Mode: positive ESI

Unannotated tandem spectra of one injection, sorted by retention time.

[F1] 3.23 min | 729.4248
masses <- c(133.0890, 177.0530, 181.0402, 219.1860, 347.1544, 367.2039, 381.1798, 405.0898, 467.2545, 513.7951, 543.1692, 726.4637, 727.3862, 729.4247)
heights <- c(16, 14, 11, 11, 10, 21, 11, 10, 15, 11, 10, 16, 19, 1000)

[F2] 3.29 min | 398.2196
masses <- c(89.0596, 133.0803, 147.0999, 162.1207, 166.0884, 177.1138, 187.0634, 222.0511, 361.1402, 366.6754, 376.1912, 395.7111, 396.2141, 398.2199)
heights <- c(59, 35, 21, 24, 32, 24, 19, 21, 20, 19, 30, 109, 51, 1000)

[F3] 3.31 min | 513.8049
masses <- c(87.0424, 89.0571, 133.0854, 144.0774, 166.0905, 177.1129, 188.1048, 232.1341, 254.1409, 276.1564, 298.1743, 505.2917, 505.7884, 511.2890)
heights <- c(352, 1000, 992, 322, 510, 827, 544, 456, 467, 295, 352, 322, 812, 310)

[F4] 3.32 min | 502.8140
masses <- c(89.0601, 133.0878, 144.0741, 155.0962, 166.0875, 177.1136, 188.1041, 199.1258, 210.1129, 221.1421, 232.1267, 243.1507, 244.0651, 501.2007)
heights <- c(1000, 363, 137, 201, 297, 378, 360, 282, 150, 127, 315, 167, 112, 114)

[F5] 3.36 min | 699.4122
masses <- c(127.0199, 151.0777, 177.0830, 181.0502, 182.0242, 253.0619, 277.0941, 343.0987, 349.2205, 361.6791, 367.2180, 697.2463, 697.3937, 699.4124)
heights <- c(14, 13, 14, 90, 14, 13, 14, 21, 14, 13, 13, 174, 51, 1000)

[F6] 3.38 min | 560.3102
masses <- c(89.0603, 133.0847, 177.1109, 178.1116, 188.1036, 210.1141, 254.1399, 277.0966, 549.3155, 549.8154, 557.2958, 557.7996, 558.3279, 560.3082)
heights <- c(86, 59, 36, 31, 93, 41, 32, 25, 41, 74, 79, 58, 45, 1000)

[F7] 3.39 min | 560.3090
masses <- c(89.0604, 133.0852, 144.0757, 177.1083, 188.1065, 232.1293, 254.1473, 549.3182, 549.8366, 557.2945, 557.7953, 558.2994, 558.7991, 560.3102)
heights <- c(72, 91, 48, 38, 30, 57, 30, 48, 41, 58, 109, 48, 27, 1000)

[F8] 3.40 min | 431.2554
masses <- c(87.0461, 89.0595, 133.0870, 144.0776, 151.0838, 166.0899, 171.1037, 173.0958, 177.1112, 188.1065, 195.1090, 217.1262, 221.1338, 243.1494)
heights <- c(218, 1000, 671, 467, 342, 461, 196, 440, 642, 377, 252, 212, 249, 202)

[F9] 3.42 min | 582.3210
masses <- c(89.0569, 133.0848, 144.0742, 177.1129, 184.0708, 188.1017, 210.1157, 232.1296, 571.3254, 571.8383, 579.3167, 579.8233, 580.3408, 582.3228)
heights <- c(52, 51, 46, 66, 37, 39, 52, 67, 64, 33, 98, 78, 82, 1000)

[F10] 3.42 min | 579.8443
masses <- c(80.0547, 87.0421, 89.0588, 133.0868, 166.0914, 188.1035, 210.1142, 232.1331, 254.1398, 322.1300, 339.1247, 571.3292, 571.8151, 579.8464)
heights <- c(184, 257, 580, 698, 434, 569, 635, 417, 441, 184, 194, 670, 222, 1000)

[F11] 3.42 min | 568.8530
masses <- c(89.0590, 133.0852, 144.0778, 166.0889, 168.1100, 177.1123, 184.0744, 188.1044, 221.1389, 232.1296, 276.1565, 309.1878, 566.2957, 567.3079)
heights <- c(875, 1000, 268, 488, 138, 558, 459, 625, 287, 179, 254, 145, 169, 464)

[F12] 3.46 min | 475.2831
masses <- c(89.0566, 133.0845, 151.0840, 162.1116, 166.0885, 173.0982, 177.1122, 188.1042, 195.1092, 210.1156, 217.1252, 232.1304, 472.2401, 472.7448)
heights <- c(881, 1000, 364, 197, 957, 803, 639, 997, 248, 539, 229, 194, 178, 205)

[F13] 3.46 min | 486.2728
masses <- c(133.0845, 159.1150, 166.0903, 188.1008, 189.0432, 191.1237, 195.1090, 261.1508, 283.1557, 475.2794, 483.2641, 483.7620, 484.2766, 486.2718)
heights <- c(47, 38, 32, 38, 32, 30, 40, 31, 36, 45, 164, 95, 36, 1000)

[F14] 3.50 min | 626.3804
masses <- c(89.0606, 133.0848, 177.1134, 184.0746, 221.1405, 243.1520, 246.9308, 287.9426, 289.9471, 393.9725, 541.0027, 622.0281, 623.0304, 624.0351)
heights <- c(89, 126, 108, 49, 119, 72, 33, 42, 33, 34, 108, 46, 1000, 295)

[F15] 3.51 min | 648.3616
masses <- c(89.0590, 90.0653, 133.0867, 144.0772, 177.1134, 188.1013, 303.1175, 637.3705, 637.8751, 645.3539, 645.8784, 646.2846, 646.3901, 648.3625)
heights <- c(34, 39, 51, 59, 86, 25, 31, 61, 49, 62, 177, 31, 91, 1000)

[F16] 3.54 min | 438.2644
masses <- c(80.0536, 89.0583, 103.0736, 124.0810, 133.0869, 134.0875, 166.0911, 177.1112, 188.1042, 195.1079, 221.1353, 243.1448, 265.1602, 435.2703)
heights <- c(191, 1000, 199, 266, 694, 197, 202, 457, 249, 199, 289, 272, 185, 223)

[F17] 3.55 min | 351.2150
masses <- c(119.0254, 123.0781, 167.0659, 168.0587, 170.0620, 175.0566, 235.0922, 265.1352, 333.2065, 349.1060, 349.1614, 349.1979, 349.2366, 351.2138)
heights <- c(13, 13, 16, 21, 13, 14, 20, 14, 50, 21, 13, 108, 19, 1000)

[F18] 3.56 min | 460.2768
masses <- c(87.0438, 89.0605, 133.0854, 144.0772, 147.1064, 166.0930, 173.0963, 175.0911, 177.1106, 180.1069, 188.1045, 195.1097, 210.1172, 217.1258)
heights <- c(179, 770, 1000, 422, 251, 374, 481, 192, 312, 228, 574, 327, 245, 194)

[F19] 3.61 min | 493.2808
masses <- c(89.0579, 133.0865, 146.0923, 166.0900, 177.1086, 188.1018, 207.0583, 210.1183, 221.1367, 482.2896, 490.2754, 490.7760, 491.2675, 493.2798)
heights <- c(125, 145, 48, 53, 87, 49, 50, 75, 49, 65, 171, 55, 140, 1000)

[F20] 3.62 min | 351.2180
masses <- c(81.0683, 119.0940, 175.0795, 181.0810, 195.1199, 215.1060, 233.0603, 233.1149, 245.1706, 263.1111, 315.1935, 333.2031, 349.1957, 351.2137)
heights <- c(10, 14, 13, 12, 11, 11, 10, 10, 11, 16, 16, 10, 183, 1000)

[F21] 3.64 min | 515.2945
masses <- c(89.0587, 155.0970, 166.0918, 177.1121, 188.1028, 327.2171, 331.1916, 451.1572, 512.2659, 512.7883, 513.2803, 513.6130, 513.7790, 515.2911)
heights <- c(78, 65, 85, 129, 70, 49, 56, 48, 85, 122, 309, 214, 54, 1000)

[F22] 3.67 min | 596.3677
masses <- c(89.0598, 102.0616, 133.0868, 175.0983, 177.1109, 191.0666, 221.1422, 295.0981, 366.1329, 592.8004, 593.3267, 593.8289, 594.3295, 594.8575)
heights <- c(1000, 362, 612, 309, 316, 309, 500, 289, 303, 368, 414, 283, 467, 296)

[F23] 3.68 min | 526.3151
masses <- c(89.0593, 117.0918, 133.0867, 144.0777, 155.1006, 166.0912, 177.1119, 188.1075, 210.1171, 217.1273, 221.1437, 239.1430, 341.1499, 523.2866)
heights <- c(712, 193, 1000, 213, 213, 474, 566, 213, 385, 279, 305, 233, 213, 331)

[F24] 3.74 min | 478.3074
masses <- c(87.0431, 89.0609, 117.0897, 123.0413, 133.0868, 177.1143, 191.1274, 221.1397, 239.1462, 251.1633, 252.1665, 475.2658, 475.3130, 475.7780)
heights <- c(283, 1000, 263, 227, 990, 386, 428, 438, 319, 788, 603, 943, 227, 454)

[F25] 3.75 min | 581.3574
masses <- c(89.0586, 90.0643, 131.0694, 133.0839, 177.1104, 184.0733, 199.1255, 210.1143, 228.1471, 250.1552, 283.1597, 578.3303, 578.8606, 579.3484)
heights <- c(966, 250, 255, 427, 422, 387, 333, 275, 500, 284, 304, 500, 422, 1000)

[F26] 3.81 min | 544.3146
masses <- c(89.0591, 133.0836, 184.1195, 191.1316, 213.1395, 215.1388, 228.1483, 235.1504, 251.0908, 265.1652, 285.1244, 541.2369, 541.2902, 544.3174)
heights <- c(197, 163, 103, 98, 82, 105, 94, 96, 76, 76, 78, 128, 113, 1000)

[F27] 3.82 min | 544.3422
masses <- c(89.0575, 111.0694, 133.0865, 153.0949, 177.1137, 210.1153, 221.1460, 235.1536, 268.1592, 283.1664, 506.3648, 541.2805, 541.3115, 542.2960)
heights <- c(1000, 352, 869, 256, 398, 273, 233, 307, 364, 250, 221, 307, 466, 284)

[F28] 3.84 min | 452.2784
masses <- c(87.0433, 89.0587, 107.0864, 123.0432, 133.0831, 225.0965, 231.1399, 329.2074, 335.1819, 391.2198, 393.2632, 449.2461, 449.2958, 450.2848)
heights <- c(271, 530, 325, 338, 722, 285, 258, 271, 1000, 271, 377, 583, 271, 364)

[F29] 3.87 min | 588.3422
masses <- c(89.0613, 133.0859, 151.0736, 169.1165, 177.1133, 190.1705, 199.1230, 239.1406, 263.0759, 279.1817, 359.1915, 569.3105, 586.3428, 588.3397)
heights <- c(55, 53, 68, 46, 104, 50, 73, 43, 77, 68, 45, 43, 64, 1000)

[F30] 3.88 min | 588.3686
masses <- c(89.0582, 133.0866, 145.1161, 146.1008, 177.1119, 235.1579, 265.1688, 400.1931, 429.0531, 475.2662, 553.3246, 585.3324, 586.2833, 586.3645)
heights <- c(363, 717, 319, 389, 1000, 425, 363, 345, 398, 336, 380, 717, 354, 452)

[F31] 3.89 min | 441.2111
masses <- c(89.0592, 117.0881, 167.0703, 177.1126, 193.0805, 196.1161, 197.0807, 245.1405, 267.1179, 421.0233, 438.0118, 439.1838, 439.2531, 441.2130)
heights <- c(121, 81, 53, 51, 52, 66, 52, 43, 56, 46, 53, 55, 121, 1000)

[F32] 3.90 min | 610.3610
masses <- c(89.0593, 124.0805, 131.0694, 133.0767, 167.0673, 184.0681, 195.1118, 243.1500, 273.1400, 353.0990, 607.2097, 607.3402, 607.8762, 610.3557)
heights <- c(117, 72, 66, 71, 87, 80, 62, 107, 66, 75, 68, 181, 105, 1000)

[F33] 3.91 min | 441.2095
masses <- c(89.0551, 127.1060, 193.0556, 223.1397, 275.1286, 330.0793, 418.1990, 433.8249, 435.9768, 438.2689, 439.1491, 439.2264, 439.2612, 441.2127)
heights <- c(102, 75, 77, 66, 75, 66, 71, 73, 77, 133, 82, 173, 126, 1000)

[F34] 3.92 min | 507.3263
masses <- c(75.0461, 89.0604, 102.0681, 124.0787, 131.0849, 133.0853, 144.0771, 162.1090, 173.1119, 177.1141, 199.1274, 221.1466, 281.1352, 505.2718)
heights <- c(194, 1000, 157, 199, 134, 502, 189, 172, 172, 328, 192, 194, 147, 249)

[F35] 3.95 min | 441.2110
masses <- c(131.0719, 141.1241, 174.0694, 177.1123, 184.9905, 195.1184, 246.1497, 247.0965, 307.1667, 309.1165, 425.3368, 438.2970, 439.2336, 441.2104)
heights <- c(46, 46, 53, 104, 55, 57, 66, 53, 46, 49, 50, 50, 71, 1000)

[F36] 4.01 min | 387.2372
masses <- c(81.0685, 83.0849, 97.1019, 125.0954, 137.0583, 171.1003, 181.0656, 225.1129, 247.9099, 306.1697, 342.1810, 369.1712, 385.2556, 387.2344)
heights <- c(131, 171, 141, 158, 94, 168, 104, 104, 144, 101, 107, 134, 117, 1000)

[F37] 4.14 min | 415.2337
masses <- c(99.0449, 125.0913, 133.1018, 137.0962, 143.1051, 144.0991, 153.0952, 155.1024, 189.1098, 190.9550, 194.1113, 227.1248, 361.2444, 415.2357)
heights <- c(106, 141, 109, 156, 109, 97, 97, 147, 218, 106, 103, 132, 126, 1000)

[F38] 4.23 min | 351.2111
masses <- c(95.0899, 121.9941, 168.0730, 191.1804, 212.1543, 229.1586, 235.1272, 254.8266, 315.1017, 317.2035, 321.6700, 329.8450, 349.2033, 351.2133)
heights <- c(100, 103, 91, 116, 91, 97, 103, 122, 122, 103, 109, 106, 241, 1000)

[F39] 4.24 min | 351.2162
masses <- c(86.0984, 111.1194, 114.0982, 115.0463, 144.0351, 168.0815, 195.0848, 259.0463, 289.2183, 291.1574, 333.2132, 349.1248, 349.1984, 351.2150)
heights <- c(94, 87, 69, 69, 74, 77, 79, 87, 77, 67, 102, 84, 473, 1000)

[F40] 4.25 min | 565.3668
masses <- c(89.0624, 124.0841, 133.0845, 139.1146, 151.0970, 177.1054, 227.1002, 265.1023, 505.3121, 562.3524, 563.3209, 563.3564, 563.8243, 565.3716)
heights <- c(261, 151, 176, 154, 184, 158, 191, 187, 158, 206, 797, 871, 187, 1000)

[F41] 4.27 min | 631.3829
masses <- c(167.1154, 168.1062, 173.1213, 190.1188, 253.2258, 298.1472, 346.1907, 399.1781, 441.8673, 451.2047, 628.3640, 628.9583, 629.2839, 631.3752)
heights <- c(108, 119, 111, 87, 84, 84, 90, 87, 121, 111, 174, 95, 235, 1000)

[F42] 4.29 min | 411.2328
masses <- c(93.0745, 157.0781, 163.0521, 175.1092, 223.1691, 247.0812, 251.1089, 257.0433, 317.2406, 320.1067, 387.7568, 409.2064, 409.2606, 411.2329)
heights <- c(83, 94, 88, 88, 112, 88, 96, 156, 88, 94, 91, 99, 174, 1000)

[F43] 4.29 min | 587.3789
masses <- c(124.0793, 125.0898, 133.0872, 177.1125, 184.0688, 197.1119, 199.1478, 215.1358, 238.0949, 315.1409, 386.9538, 441.1379, 459.2672, 576.8913)
heights <- c(414, 414, 626, 1000, 444, 454, 323, 636, 333, 333, 414, 344, 485, 394)

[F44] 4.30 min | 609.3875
masses <- c(89.0590, 90.0640, 133.0858, 165.0903, 177.1132, 184.1241, 277.1436, 287.1179, 297.6822, 299.1640, 583.3311, 606.3468, 607.3344, 607.4073)
heights <- c(588, 459, 518, 929, 1000, 870, 471, 636, 447, 882, 671, 683, 941, 588)

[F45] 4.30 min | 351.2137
masses <- c(153.0518, 165.0885, 194.1292, 198.1466, 231.0583, 243.2258, 275.2030, 305.2091, 306.0988, 328.9955, 338.1651, 349.1698, 349.2128, 351.2159)
heights <- c(87, 76, 74, 76, 76, 123, 71, 93, 76, 98, 71, 76, 188, 1000)

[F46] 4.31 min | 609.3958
masses <- c(87.0457, 89.0601, 117.0941, 133.0836, 173.1168, 199.1288, 217.0519, 252.1047, 355.1901, 359.2046, 596.2648, 606.3571, 607.3306, 607.3761)
heights <- c(339, 831, 385, 739, 385, 400, 300, 277, 369, 292, 277, 516, 1000, 454)

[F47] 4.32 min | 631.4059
masses <- c(89.0615, 109.0746, 153.0893, 177.0902, 212.1313, 297.1096, 383.1848, 427.2090, 443.2216, 628.3410, 628.3908, 628.8994, 629.3060, 629.3871)
heights <- c(1000, 656, 558, 541, 574, 623, 558, 590, 590, 607, 754, 787, 623, 738)

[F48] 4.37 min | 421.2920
masses <- c(87.0407, 97.0158, 195.0994, 209.1470, 211.1015, 245.0436, 265.1363, 361.2329, 363.1164, 403.2800, 405.2672, 419.2443, 419.2782, 421.2931)
heights <- c(33, 32, 39, 33, 28, 29, 34, 44, 29, 31, 29, 300, 245, 1000)

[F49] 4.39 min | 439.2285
masses <- c(123.0374, 190.0401, 203.1104, 219.1187, 247.1484, 265.1024, 267.1495, 276.1520, 315.0141, 410.2274, 436.2740, 437.2254, 437.2746, 439.2310)
heights <- c(114, 100, 117, 134, 100, 204, 107, 104, 117, 124, 231, 181, 348, 1000)

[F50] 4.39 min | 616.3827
masses <- c(115.0737, 245.9343, 246.9160, 254.9259, 269.9387, 287.9504, 291.9374, 311.9463, 329.9588, 331.9566, 371.9669, 477.9914, 540.0015, 613.3314)
heights <- c(571, 739, 435, 696, 435, 685, 440, 435, 473, 1000, 435, 592, 864, 495)

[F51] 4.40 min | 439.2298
masses <- c(95.0880, 192.1116, 227.1274, 229.1852, 231.1398, 284.9969, 421.2314, 421.2586, 436.2417, 436.2809, 437.2520, 437.2887, 437.3196, 439.2304)
heights <- c(54, 52, 59, 54, 78, 63, 54, 54, 88, 96, 220, 200, 98, 1000)

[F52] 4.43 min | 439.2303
masses <- c(109.1021, 227.1657, 229.1374, 276.1477, 299.1348, 341.9316, 377.2072, 379.2397, 436.2293, 436.2692, 437.1933, 437.2495, 437.2841, 439.2304)
heights <- c(91, 46, 38, 35, 36, 38, 35, 36, 40, 62, 50, 73, 103, 1000)

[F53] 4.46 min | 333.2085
masses <- c(93.0663, 123.1097, 175.0785, 186.1458, 195.1316, 199.1543, 200.0947, 227.0607, 227.1799, 251.1794, 252.1760, 270.1886, 331.1876, 333.2078)
heights <- c(205, 178, 185, 240, 171, 185, 212, 178, 205, 178, 233, 288, 630, 1000)

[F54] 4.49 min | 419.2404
masses <- c(189.1304, 227.1256, 229.1403, 243.1422, 245.1412, 303.1564, 345.1665, 357.8544, 399.2477, 403.2841, 416.6964, 417.2033, 417.2524, 419.2431)
heights <- c(134, 286, 113, 108, 170, 134, 80, 80, 147, 139, 80, 93, 224, 1000)

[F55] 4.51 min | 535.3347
masses <- c(89.0608, 101.0601, 115.0761, 139.0833, 153.1007, 177.1112, 261.1354, 283.1478, 391.2062, 417.2329, 419.2430, 430.2601, 461.2462, 533.3161)
heights <- c(302, 255, 266, 193, 188, 339, 198, 234, 255, 328, 328, 193, 219, 1000)

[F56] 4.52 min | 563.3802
masses <- c(117.0887, 157.0645, 166.0906, 265.1513, 298.1574, 363.2126, 407.2114, 425.2247, 447.2580, 546.0552, 561.2630, 561.2903, 561.3412, 563.3739)
heights <- c(77, 60, 101, 59, 70, 141, 81, 97, 65, 60, 64, 79, 579, 1000)

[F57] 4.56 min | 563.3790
masses <- c(89.0569, 177.1175, 184.0807, 227.1243, 243.1282, 371.1499, 401.2311, 421.2621, 430.2048, 445.2459, 543.2898, 561.2219, 561.3418, 563.3710)
heights <- c(128, 114, 100, 163, 90, 107, 118, 109, 92, 126, 88, 88, 609, 1000)

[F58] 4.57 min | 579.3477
masses <- c(133.0867, 133.0998, 191.1296, 220.1500, 254.1445, 290.1532, 293.1711, 421.2704, 446.1796, 463.2759, 495.2857, 576.3354, 577.3373, 579.3550)
heights <- c(151, 195, 366, 140, 130, 250, 233, 140, 134, 195, 130, 171, 565, 1000)

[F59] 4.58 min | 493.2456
masses <- c(89.0604, 177.1077, 199.1107, 249.1185, 257.0808, 305.1382, 333.1371, 384.1040, 473.2636, 475.2624, 479.2996, 490.2803, 491.3000, 493.2394)
heights <- c(82, 75, 59, 64, 55, 57, 53, 59, 66, 86, 57, 55, 434, 1000)

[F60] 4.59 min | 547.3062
masses <- c(89.0584, 90.0649, 199.1089, 199.1391, 213.1136, 214.2035, 215.1021, 221.1466, 245.2126, 373.2242, 387.1885, 531.3251, 544.3244, 545.3414)
heights <- c(608, 271, 253, 295, 283, 217, 235, 464, 223, 217, 349, 241, 307, 1000)

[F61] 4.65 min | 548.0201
masses <- c(89.0578, 115.0765, 133.0842, 173.1165, 191.1268, 216.1407, 267.1507, 327.1954, 341.2017, 347.1770, 545.3458, 545.6365, 546.3220, 546.3580)
heights <- c(478, 279, 459, 323, 279, 273, 373, 298, 292, 286, 1000, 329, 453, 683)

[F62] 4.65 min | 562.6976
masses <- c(89.0583, 177.1130, 194.0946, 195.1198, 223.1026, 282.1582, 283.1033, 363.2099, 437.2440, 449.2695, 489.6574, 505.3108, 559.3409, 560.3387)
heights <- c(792, 953, 377, 519, 434, 368, 377, 453, 434, 425, 377, 717, 425, 1000)

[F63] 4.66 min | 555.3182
masses <- c(97.0660, 109.0620, 133.0879, 145.1015, 190.0496, 217.1335, 245.1387, 255.0259, 505.3287, 539.3613, 552.3232, 553.2500, 553.3220, 555.3151)
heights <- c(135, 145, 202, 120, 130, 120, 223, 139, 126, 142, 163, 123, 223, 1000)

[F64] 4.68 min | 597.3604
masses <- c(89.0586, 99.0782, 103.0722, 133.0850, 166.0906, 173.0974, 177.1121, 353.2295, 537.2939, 581.2935, 594.3028, 595.3049, 595.3454, 597.3574)
heights <- c(201, 144, 147, 281, 192, 128, 339, 172, 230, 160, 172, 192, 323, 1000)

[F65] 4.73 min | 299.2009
masses <- c(119.0806, 121.0994, 125.0965, 128.0591, 139.1069, 145.1010, 184.1378, 231.1764, 257.1989, 279.2264, 280.2369, 288.1680, 297.2002, 299.2027)
heights <- c(69, 89, 96, 76, 72, 157, 87, 72, 74, 83, 101, 98, 128, 1000)

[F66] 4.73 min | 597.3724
masses <- c(89.0594, 101.0607, 123.0407, 133.0866, 177.1100, 199.0629, 232.1371, 379.2177, 406.7307, 537.3119, 546.3068, 594.3353, 595.2871, 595.3440)
heights <- c(670, 213, 284, 792, 279, 213, 259, 208, 193, 289, 208, 218, 228, 1000)

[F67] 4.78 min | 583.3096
masses <- c(89.0595, 102.0702, 131.0733, 133.0841, 183.1025, 207.0535, 219.1481, 239.1363, 395.1992, 396.2167, 580.3483, 581.3258, 581.3682, 583.3116)
heights <- c(94, 76, 85, 74, 63, 82, 60, 57, 130, 60, 150, 130, 74, 1000)

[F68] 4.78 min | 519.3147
masses <- c(133.0888, 145.0942, 159.1154, 165.0874, 173.1182, 188.1022, 263.0807, 320.1813, 335.1808, 359.2551, 403.2476, 516.2943, 517.3121, 519.3222)
heights <- c(141, 77, 87, 68, 80, 73, 67, 68, 94, 71, 70, 138, 353, 1000)

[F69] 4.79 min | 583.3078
masses <- c(87.0447, 89.0578, 133.0862, 134.0885, 146.0953, 173.1179, 373.2243, 403.1711, 409.2173, 558.0201, 580.3412, 581.2850, 581.3412, 583.3126)
heights <- c(64, 115, 83, 44, 46, 60, 47, 44, 71, 45, 86, 65, 75, 1000)

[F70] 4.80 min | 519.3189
masses <- c(89.0572, 115.0725, 125.0948, 131.0781, 133.0900, 194.0927, 266.1454, 293.1352, 361.1845, 461.2882, 499.3348, 516.3052, 517.3131, 519.3149)
heights <- c(119, 61, 55, 60, 124, 48, 54, 51, 60, 77, 70, 128, 404, 1000)

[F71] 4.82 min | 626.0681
masses <- c(243.9381, 245.9393, 246.9198, 247.9315, 269.9344, 393.9682, 477.9937, 541.0046, 559.0247, 622.0281, 623.0318, 623.3113, 623.3715, 624.0389)
heights <- c(37, 28, 32, 39, 34, 42, 29, 70, 51, 177, 1000, 40, 32, 158)

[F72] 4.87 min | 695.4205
masses <- c(89.0624, 133.0863, 177.1139, 228.1488, 272.1179, 357.2071, 375.2165, 463.7289, 571.6289, 692.0867, 692.4226, 692.7382, 693.4007, 695.4156)
heights <- c(109, 171, 163, 87, 89, 89, 89, 87, 87, 126, 126, 218, 178, 1000)

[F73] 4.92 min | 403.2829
masses <- c(83.0460, 85.1029, 171.1369, 175.1521, 280.1030, 282.2749, 308.1460, 345.2404, 372.8469, 385.2495, 387.3136, 401.2329, 401.2981, 403.2808)
heights <- c(82, 92, 130, 115, 84, 92, 110, 89, 82, 117, 82, 428, 173, 1000)

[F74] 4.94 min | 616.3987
masses <- c(89.0591, 204.9726, 227.9229, 243.9410, 245.9323, 246.9215, 247.9334, 267.9415, 287.9465, 331.9528, 413.9714, 475.9984, 477.9886, 540.0107)
heights <- c(592, 334, 351, 375, 699, 582, 555, 348, 398, 401, 328, 595, 592, 1000)

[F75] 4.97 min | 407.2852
masses <- c(81.0727, 121.0399, 125.0591, 125.0938, 165.0851, 237.1267, 246.0524, 289.1859, 325.1156, 394.6887, 405.2232, 405.2551, 405.3546, 407.2886)
heights <- c(62, 102, 62, 65, 82, 72, 72, 67, 62, 77, 238, 194, 79, 1000)

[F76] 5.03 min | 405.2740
masses <- c(163.1101, 173.1134, 271.1748, 281.1179, 304.1893, 315.1954, 323.1199, 332.2560, 397.0293, 403.1829, 403.2153, 403.2437, 403.2860, 405.2698)
heights <- c(59, 72, 55, 63, 53, 57, 65, 86, 53, 53, 145, 229, 217, 1000)

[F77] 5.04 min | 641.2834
masses <- c(89.0596, 133.0842, 213.1070, 215.1340, 227.1322, 245.0637, 263.0819, 437.1946, 453.1845, 465.2770, 638.7209, 639.3321, 639.3809, 641.2798)
heights <- c(231, 564, 167, 147, 256, 253, 228, 208, 260, 176, 269, 321, 231, 1000)

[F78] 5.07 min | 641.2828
masses <- c(89.0605, 133.0877, 177.1108, 227.1253, 245.0682, 263.0847, 301.0991, 415.1566, 415.2360, 453.1812, 471.1968, 638.3959, 639.3434, 641.2836)
heights <- c(249, 175, 146, 149, 206, 216, 326, 180, 146, 411, 224, 188, 216, 1000)

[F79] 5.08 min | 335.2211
masses <- c(95.0841, 117.1094, 123.1188, 139.0350, 151.0980, 153.0856, 179.0273, 207.1231, 222.1057, 276.1448, 287.1886, 289.1099, 333.2069, 335.2196)
heights <- c(127, 139, 88, 91, 91, 97, 79, 91, 130, 91, 139, 118, 146, 1000)

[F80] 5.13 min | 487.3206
masses <- c(89.0588, 121.0999, 146.0931, 174.0479, 182.1170, 348.1311, 351.1896, 371.2064, 383.2167, 476.2606, 484.3018, 485.2835, 485.3290, 487.3261)
heights <- c(97, 100, 103, 121, 112, 103, 103, 115, 103, 109, 145, 112, 124, 1000)

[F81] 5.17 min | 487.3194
masses <- c(137.1223, 155.0941, 157.0625, 179.1399, 220.0587, 239.1756, 322.1591, 367.1988, 457.2899, 464.0071, 467.2992, 485.2903, 485.7742, 487.3187)
heights <- c(84, 96, 93, 84, 90, 87, 96, 93, 90, 104, 96, 215, 116, 1000)

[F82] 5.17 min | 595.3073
masses <- c(89.0594, 131.0938, 133.0627, 133.0882, 177.1116, 199.1259, 274.8242, 367.2261, 405.9030, 407.2105, 592.2941, 592.4152, 593.3312, 595.3134)
heights <- c(305, 136, 153, 207, 139, 207, 146, 186, 159, 156, 169, 169, 427, 1000)

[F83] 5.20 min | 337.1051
masses <- c(151.0468, 151.0948, 157.1073, 177.1334, 198.1371, 218.0030, 261.1364, 271.2159, 275.2026, 277.2278, 299.2073, 335.1814, 335.2196, 337.1063)
heights <- c(48, 54, 52, 50, 40, 43, 47, 46, 42, 42, 47, 50, 696, 1000)

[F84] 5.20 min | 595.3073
masses <- c(87.0437, 102.0685, 133.0867, 177.1116, 187.7815, 227.1244, 267.0872, 370.2118, 407.2055, 580.3436, 592.3552, 592.4050, 593.3653, 595.3076)
heights <- c(109, 142, 166, 148, 99, 90, 88, 88, 181, 96, 105, 189, 246, 1000)

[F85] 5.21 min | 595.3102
masses <- c(83.0839, 87.0428, 89.0580, 133.0851, 147.1029, 177.1095, 221.1411, 407.1932, 592.3317, 592.3597, 593.2803, 593.3377, 593.3583, 595.3159)
heights <- c(106, 140, 246, 225, 108, 188, 137, 108, 192, 165, 112, 246, 240, 1000)

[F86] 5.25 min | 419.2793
masses <- c(89.0628, 99.0427, 126.0274, 210.1111, 225.1251, 279.2377, 281.2992, 299.2466, 321.1625, 381.1585, 401.9618, 417.1346, 417.2618, 419.2756)
heights <- c(42, 41, 35, 35, 37, 37, 37, 43, 38, 58, 41, 117, 342, 1000)

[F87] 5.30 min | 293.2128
masses <- c(100.0821, 101.0595, 105.0744, 127.1136, 135.1116, 165.0822, 169.0850, 190.1415, 195.1339, 213.0979, 233.0737, 259.1998, 276.2081, 293.2134)
heights <- c(71, 75, 62, 56, 65, 96, 68, 118, 84, 78, 65, 59, 93, 1000)

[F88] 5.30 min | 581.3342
masses <- c(89.0593, 102.0672, 173.1207, 208.1400, 245.0712, 393.2211, 409.2210, 421.2245, 439.2221, 578.3284, 578.3633, 579.3063, 579.3479, 581.3374)
heights <- c(128, 77, 112, 83, 77, 105, 152, 83, 77, 79, 142, 185, 400, 1000)

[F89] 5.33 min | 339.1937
masses <- c(83.0836, 107.0734, 121.0995, 150.0626, 154.0950, 180.0847, 237.1144, 253.0955, 285.0768, 320.2849, 321.1794, 322.1877, 337.0794, 339.1899)
heights <- c(109, 58, 55, 76, 81, 58, 115, 58, 83, 51, 441, 83, 111, 1000)

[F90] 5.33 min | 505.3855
masses <- c(167.0943, 197.0516, 225.0966, 228.0806, 281.2260, 345.2128, 350.3155, 351.0959, 351.3262, 487.3452, 502.3311, 503.3122, 503.3365, 505.3875)
heights <- c(60, 61, 474, 58, 63, 88, 1000, 83, 365, 94, 83, 418, 422, 954)

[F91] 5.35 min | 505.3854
masses <- c(89.0439, 181.0728, 190.1238, 197.1273, 225.0997, 236.1728, 299.1808, 315.1972, 350.3192, 351.3182, 502.3093, 503.2573, 503.3318, 505.3842)
heights <- c(38, 55, 31, 32, 166, 37, 37, 31, 439, 140, 41, 37, 319, 1000)
